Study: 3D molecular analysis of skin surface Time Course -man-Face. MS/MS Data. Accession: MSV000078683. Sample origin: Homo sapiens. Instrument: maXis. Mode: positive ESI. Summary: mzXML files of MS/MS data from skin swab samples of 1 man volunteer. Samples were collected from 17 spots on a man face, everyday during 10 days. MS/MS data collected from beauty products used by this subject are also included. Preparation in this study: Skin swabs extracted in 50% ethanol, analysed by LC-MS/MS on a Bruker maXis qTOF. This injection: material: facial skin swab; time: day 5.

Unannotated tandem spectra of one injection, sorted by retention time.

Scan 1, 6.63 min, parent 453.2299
strong (>30%): 453.228
medium (5-30%): 115.086 133.104 307.175 315.184 338.221 338.770 358.893 402.261 402.772

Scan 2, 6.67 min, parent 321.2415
strong (>30%): 319.224 321.240
weak (<5%): 142.143 153.991 262.191 263.230 278.742 283.249 305.256 319.039

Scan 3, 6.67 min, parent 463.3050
strong (>30%): 463.303
medium (5-30%): 111.046 141.051 225.172 254.142 328.223 377.204 423.380 460.240 461.315

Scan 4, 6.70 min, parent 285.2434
strong (>30%): 209.186 249.229 283.161 285.242
medium (5-30%): 87.928 139.113 151.149 171.170 227.195 247.240

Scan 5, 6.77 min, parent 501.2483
strong (>30%): 501.246
medium (5-30%): 114.061 171.121 244.156 252.179 263.114 361.227 397.168 498.794 499.276

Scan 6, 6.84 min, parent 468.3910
strong (>30%): 451.364
medium (5-30%): 133.089 243.298 257.248 267.234 283.180 283.206 452.374 465.267 468.391

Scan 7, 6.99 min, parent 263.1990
strong (>30%): 263.198
medium (5-30%): 131.088 137.848 164.973 167.874 195.134 261.116 261.180
weak (<5%): 245.220

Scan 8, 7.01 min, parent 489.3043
strong (>30%): 487.359 489.307
medium (5-30%): 153.127 231.199 282.198 395.736 407.912 486.331 487.027 487.293

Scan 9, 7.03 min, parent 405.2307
strong (>30%): 325.273
medium (5-30%): 84.872 282.292 297.180 326.274 327.279 339.246 363.136 402.748 403.283

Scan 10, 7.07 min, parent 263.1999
strong (>30%): 107.068 263.196
medium (5-30%): 93.066 98.062 125.095 149.054 149.098 181.125 205.193 261.119

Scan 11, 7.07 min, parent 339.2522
strong (>30%): 339.251
medium (5-30%): 116.072 149.134 199.027 200.034 256.920 281.176 296.230 337.094 337.265

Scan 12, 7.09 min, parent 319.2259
strong (>30%): 319.224
medium (5-30%): 317.207
weak (<5%): 157.863 225.229 237.114 263.198 281.183 293.207 308.170 315.869

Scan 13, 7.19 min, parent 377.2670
strong (>30%): 375.308 377.269
medium (5-30%): 113.141 120.080 139.108 175.958 240.266 268.184 295.258 374.300

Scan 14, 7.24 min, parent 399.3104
strong (>30%): 116.095 156.154 227.156 291.326 326.356 361.275 381.457 385.969 397.288 397.367

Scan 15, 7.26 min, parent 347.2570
strong (>30%): 159.058 192.167 239.297 253.292 257.316 317.981 320.880 327.233 345.327 345.357

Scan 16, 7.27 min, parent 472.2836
strong (>30%): 269.304 270.302 327.327 337.008 347.342 387.326 391.438 469.888 470.056 470.473

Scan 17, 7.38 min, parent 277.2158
strong (>30%): 277.214
medium (5-30%): 103.055 106.078 119.024 151.078 155.087 167.112 179.148 243.215 261.220

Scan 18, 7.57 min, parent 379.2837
strong (>30%): 379.284
medium (5-30%): 198.865 253.277 281.714 282.285 313.215 376.319 377.175 377.261 377.321

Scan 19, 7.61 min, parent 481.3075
strong (>30%): 481.305
medium (5-30%): 283.262
weak (<5%): 142.942 227.132 228.108 252.249 366.969 371.211 478.771 479.284

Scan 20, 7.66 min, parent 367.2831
strong (>30%): 367.280
medium (5-30%): 203.063 208.099 225.112 235.135 285.222 325.151 327.156 365.138 365.324

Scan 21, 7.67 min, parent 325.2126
strong (>30%): 325.212
medium (5-30%): 81.012 139.115 237.230 249.148 261.230 279.229 279.260 311.312 323.264

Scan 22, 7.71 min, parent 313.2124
strong (>30%): 313.211
medium (5-30%): 95.082 104.896 105.033 119.087 234.228 243.060 251.235 310.281 311.253

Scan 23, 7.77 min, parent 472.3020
strong (>30%): 265.312 271.040 309.339 353.224 359.333 405.395 437.904 450.882 469.882 470.728

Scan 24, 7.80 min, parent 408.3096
strong (>30%): 151.088 178.084 222.183 250.179 251.172 266.163 339.294 349.197 405.301 406.300

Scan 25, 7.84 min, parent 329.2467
strong (>30%): 329.250
medium (5-30%): 91.095 183.849 200.178 216.123 265.251 289.165 312.282 327.099 327.218

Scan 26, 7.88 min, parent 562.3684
strong (>30%): 559.415 560.414 562.368
medium (5-30%): 324.688 425.156 439.265 496.252 559.122 559.332 560.337

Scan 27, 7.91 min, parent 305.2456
strong (>30%): 149.135 161.095 204.199 269.908 289.245 305.249
medium (5-30%): 147.112 195.138 223.178 303.222

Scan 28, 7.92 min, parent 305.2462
strong (>30%): 141.122 179.178 211.831 303.236 305.250
medium (5-30%): 145.127 153.100 265.249 289.246 303.179

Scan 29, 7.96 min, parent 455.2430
strong (>30%): 455.244
medium (5-30%): 142.939 191.180 261.888 328.230 385.174 390.815 413.171 439.439 452.297

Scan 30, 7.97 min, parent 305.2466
strong (>30%): 305.247
medium (5-30%): 98.076 105.069 113.060 141.120 186.892 235.129 265.262 289.206 303.187

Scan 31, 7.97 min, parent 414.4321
strong (>30%): 414.430
medium (5-30%): 301.135 305.228 318.758 327.221 348.161 366.402 370.045 396.418 397.430

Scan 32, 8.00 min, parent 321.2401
strong (>30%): 321.238
medium (5-30%): 143.101 195.146 199.184 223.163 230.190 247.242 273.220 283.258 319.225

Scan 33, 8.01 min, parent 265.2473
strong (>30%): 191.181 244.868 263.123 265.250
medium (5-30%): 142.920 151.156 171.121 247.236 248.250
weak (<5%): 238.137

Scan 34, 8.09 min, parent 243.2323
strong (>30%): 215.198 216.201 233.209 243.228
medium (5-30%): 101.035 107.088 117.089 195.174 211.802 234.211

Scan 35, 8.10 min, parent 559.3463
strong (>30%): 557.400 559.342
medium (5-30%): 135.051 285.999 294.216 331.169 489.208 489.331 517.221 556.264

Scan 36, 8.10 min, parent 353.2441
strong (>30%): 331.307 351.288 353.245
medium (5-30%): 149.103 178.172 219.073 285.188 336.331 336.360 351.231

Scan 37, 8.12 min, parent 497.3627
strong (>30%): 439.313 497.359
medium (5-30%): 246.119 315.232 381.280 419.372 420.383 480.443 495.313 495.350

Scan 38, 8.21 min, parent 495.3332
strong (>30%): 226.956 230.088 321.833 326.164 362.931 430.995 440.322 482.262 492.680 493.307

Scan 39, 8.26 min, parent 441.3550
strong (>30%): 227.186 351.243 441.351
medium (5-30%): 329.244 368.916 383.360 399.201 409.833 439.305

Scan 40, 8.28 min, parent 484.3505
strong (>30%): 173.151 185.136 214.156 229.117 231.200 255.232 272.201 371.236 472.889 482.364

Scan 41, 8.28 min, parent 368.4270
strong (>30%): 368.425
medium (5-30%): 172.930 221.801 299.198 302.218 324.018 329.243 331.324 366.135 366.398

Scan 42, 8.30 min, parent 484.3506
strong (>30%): 173.155 174.160 185.140 191.769 214.160 232.197 370.252 481.266 481.367 482.366

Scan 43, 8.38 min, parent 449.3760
strong (>30%): 449.372
medium (5-30%): 133.046 195.099 209.109 275.201 341.251 348.325 447.171 447.366 447.415

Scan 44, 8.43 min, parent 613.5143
strong (>30%): 329.240
medium (5-30%): 328.702 338.382 469.319 576.371 589.407 589.702 609.424 610.410 611.893

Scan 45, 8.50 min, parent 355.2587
strong (>30%): 296.289 355.259
medium (5-30%): 181.922 189.130 196.782 227.778 313.290 329.335 331.299 338.335

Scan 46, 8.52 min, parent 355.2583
strong (>30%): 331.299 355.262
medium (5-30%): 91.055 179.154 195.177 220.897 295.197 310.287 332.321 353.245

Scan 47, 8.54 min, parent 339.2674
strong (>30%): 95.064 149.134 256.259 301.090 337.099 339.265
medium (5-30%): 151.112 167.109 279.310 322.246

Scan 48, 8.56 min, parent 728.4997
strong (>30%): 367.815 482.150 661.428 702.483 704.072 710.206 725.596 725.751 726.481 728.497

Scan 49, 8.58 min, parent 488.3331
strong (>30%): 488.332
medium (5-30%): 294.929 303.689 309.999 350.884 351.245 407.321 434.172 485.311 485.351

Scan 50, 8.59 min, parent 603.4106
strong (>30%): 243.133 249.109 294.946 318.704 334.329 413.385 458.652 479.244 601.460 603.404

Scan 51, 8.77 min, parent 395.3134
strong (>30%): 395.314
medium (5-30%): 77.940 158.970 226.955 328.231 352.793 379.353 393.206 393.300
weak (<5%): 393.259

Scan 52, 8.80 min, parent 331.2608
strong (>30%): 331.264
medium (5-30%): 267.005 280.242 288.850 291.267 291.698 293.249 300.707 328.662 329.352

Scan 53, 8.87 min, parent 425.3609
strong (>30%): 425.358
medium (5-30%): 218.920 226.952 289.927 293.162 298.836 307.129 345.200 408.886 423.154

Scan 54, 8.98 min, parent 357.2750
strong (>30%): 121.962 155.154 245.005 259.036 319.359 337.240 355.181 355.233 355.294
medium (5-30%): 216.913

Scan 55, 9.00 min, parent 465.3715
strong (>30%): 465.369
weak (<5%): 158.962 217.189 266.254 319.690 388.870 422.405 458.129 463.313 463.812

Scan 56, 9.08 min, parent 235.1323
strong (>30%): 235.131
medium (5-30%): 105.037 142.953

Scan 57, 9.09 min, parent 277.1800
strong (>30%): 208.094 277.177
medium (5-30%): 84.051 257.248 275.166

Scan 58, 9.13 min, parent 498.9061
strong (>30%): 226.950 362.926
medium (5-30%): 214.939 228.961 381.251 428.321 430.909 431.883 495.405 497.362

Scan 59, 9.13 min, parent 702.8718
strong (>30%): 158.963 226.952 294.941 430.916
medium (5-30%): 243.948 362.927 431.923 498.901 566.895 611.908

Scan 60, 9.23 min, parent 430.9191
strong (>30%): 226.953
medium (5-30%): 159.970 228.950 294.938 341.324 362.927 428.275 428.390 429.244 429.358

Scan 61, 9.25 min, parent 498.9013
strong (>30%): 226.952 362.932
medium (5-30%): 227.963 294.939 362.987 363.939 455.206 467.397 496.192 497.369

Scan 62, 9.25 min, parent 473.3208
strong (>30%): 200.065 202.058 471.319 473.317
medium (5-30%): 163.992 217.077 263.126 360.957 386.279 471.411

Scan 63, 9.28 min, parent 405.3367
strong (>30%): 204.067 270.980 300.978 331.101 337.092 350.961 389.182 403.269 403.397 403.749

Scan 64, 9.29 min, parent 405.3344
strong (>30%): 405.331
medium (5-30%): 79.010 136.007 224.102 252.162 318.803 337.926 403.173 403.241 403.280

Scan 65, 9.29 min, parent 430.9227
strong (>30%): 226.951
medium (5-30%): 102.063 158.962 160.970 164.096 177.221 294.937 362.930 428.434 429.317

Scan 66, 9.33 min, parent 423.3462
strong (>30%): 423.341
medium (5-30%): 216.924 254.183 283.074 340.184 344.378 352.896 413.417 420.354 421.235

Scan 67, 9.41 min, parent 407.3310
strong (>30%): 407.328
medium (5-30%): 200.950 202.986 221.179 307.957 345.215 347.897 366.165 405.179 405.256

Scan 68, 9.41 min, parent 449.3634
strong (>30%): 449.359
medium (5-30%): 148.998 158.962 178.994 242.929 243.948 381.311 383.270 383.313 447.286

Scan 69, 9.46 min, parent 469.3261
strong (>30%): 469.329
medium (5-30%): 200.950 263.124 401.149 419.247 429.331 430.351 466.380 466.548 467.103

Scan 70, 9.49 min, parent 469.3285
strong (>30%): 207.170 226.955 268.973 291.230 365.286 428.894 466.375 466.530 467.310 467.377

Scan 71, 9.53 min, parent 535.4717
strong (>30%): 535.471
medium (5-30%): 226.949 256.234 338.260 385.314 403.934 480.238 493.368 532.459 533.449

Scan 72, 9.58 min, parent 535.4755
strong (>30%): 532.410 535.469
medium (5-30%): 145.091 282.269 414.306 433.242 469.308 532.488 533.352 533.416

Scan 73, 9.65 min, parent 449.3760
strong (>30%): 128.951 180.989 226.952 242.929 342.690 360.113 372.108 447.268 447.372 449.371

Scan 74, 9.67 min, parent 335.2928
strong (>30%): 85.883 125.110 200.859 200.944 254.768 313.785 333.163 333.206 335.288
medium (5-30%): 308.138

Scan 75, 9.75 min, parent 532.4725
strong (>30%): 226.953 532.469
medium (5-30%): 150.013 234.083 321.129 362.930 362.958 529.411 529.452 530.432

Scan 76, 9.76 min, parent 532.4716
strong (>30%): 529.425 532.472
medium (5-30%): 226.952 278.281 459.874 483.530 513.432 529.337 530.427 530.855

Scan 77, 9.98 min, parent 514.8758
strong (>30%): 242.922 278.054 288.918 427.839 449.121 492.993 512.147
medium (5-30%): 376.891 391.051 447.849

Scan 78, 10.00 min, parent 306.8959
strong (>30%): 113.872 193.117 232.922 239.849 244.925 255.878 265.006 267.894 268.913 305.151
